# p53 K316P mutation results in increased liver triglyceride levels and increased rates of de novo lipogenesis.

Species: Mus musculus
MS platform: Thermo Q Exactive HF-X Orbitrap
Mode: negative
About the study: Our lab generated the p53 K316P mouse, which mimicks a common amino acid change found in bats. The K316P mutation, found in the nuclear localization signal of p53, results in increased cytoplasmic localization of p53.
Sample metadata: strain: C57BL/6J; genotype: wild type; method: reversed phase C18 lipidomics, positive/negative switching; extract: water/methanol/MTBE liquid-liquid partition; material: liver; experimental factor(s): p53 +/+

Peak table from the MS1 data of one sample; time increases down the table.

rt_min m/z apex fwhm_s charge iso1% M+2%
19.16 864.5394 1.8e5 12 - - -
19.16 843.0640 1.6e5 30 - - -
19.16 648.0449 1.0e5 7 - - -
19.18 862.6281 3.2e5 11 - - -
19.18 862.5375 1.3e5 12 - - -
19.20 257.0289 1.0e5 10 - - -
19.20 347.0123 9.0e4 11 - - -
19.20 341.0040 6.6e4 9 - - -
19.22 863.5296 4.6e5 8 - - -
19.24 206.9725 1.1e5 39 - - -
19.25 306.9996 1.2e5 19 - - -
19.25 304.9143 1.0e5 41 - - -
19.25 391.0008 1.0e5 14 - - -
19.25 1136.7587 9.5e4 10 - - -
19.25 862.5251 9.4e4 10 - - -
19.31 863.5125 3.6e5 13 - - -
19.31 218.7186 1.8e5 16 - - -
19.33 235.9260 1.1e5 21 - - -
19.33 697.4815 6.8e4 10 - - -
19.36 304.9835 7.8e4 14 - - -
19.36 461.0045 7.7e4 8 - - -
19.40 843.0645 1.1e5 22 - - -
19.40 863.6300 9.4e4 7 - - -
19.42 218.7252 2.0e5 13 - - -
19.42 910.0411 9.0e4 20 - - -
19.42 830.5945 8.2e4 10 - - -
19.43 863.5264 4.5e5 34 - - -
19.43 1265.9812 1.4e5 39 - - -
19.45 219.8452 9.2e4 21 - - -
19.45 408.9921 6.3e4 10 - - -
19.47 318.9820 7.5e4 16 - - -
19.49 542.0895 1.1e5 14 - - -
19.51 863.5878 1.2e5 7 - - -
19.51 581.0523 8.3e4 6 - - -
19.51 260.0207 7.9e4 7 - - -
19.53 894.0449 9.7e4 17 - - -
19.53 296.9971 6.3e4 11 - - -
19.54 861.6015 1.1e5 5 - - -
19.54 630.0431 1.0e5 41 - - -
19.54 336.9910 8.7e4 10 - - -
19.54 257.0289 8.3e4 12 - - -
19.54 473.0045 8.3e4 6 - - -
19.54 228.9458 7.2e4 13 - - -
19.56 258.0202 1.1e5 21 - - -
19.56 284.0201 1.0e5 24 - - -
19.58 1765.9496 1.2e5 19 - - -
19.61 524.9973 7.2e4 10 - - -
19.63 337.2061 8.1e4 7 - - -
19.65 498.0424 1.0e5 29 - - -
19.65 219.8454 9.9e4 11 - - -
19.65 861.6225 9.5e4 8 - - -
19.65 326.1878 8.5e4 24 - - -
19.67 910.0402 9.0e4 10 - - -
19.69 862.5849 3.8e5 30 - - -
19.69 648.0472 1.4e5 26 - - -
19.70 370.9946 6.4e4 10 - - -
19.72 331.0220 1.2e5 37 - - -
19.75 218.7244 1.6e5 13 - - -
19.75 266.9866 1.1e5 33 - - -
19.75 294.1828 9.0e4 10 - - -
19.81 862.5238 1.4e5 20 - - -
19.81 257.0290 9.5e4 8 - - -
19.81 559.0365 8.3e4 10 - - -
19.81 525.0179 7.9e4 7 - - -
19.81 327.0057 7.5e4 12 - - -
19.82 367.0184 6.6e4 10 - - -
19.84 862.6314 3.3e5 12 1 33 -
19.86 235.9260 8.4e4 7 - - -
19.90 312.1725 9.3e4 5 - - -
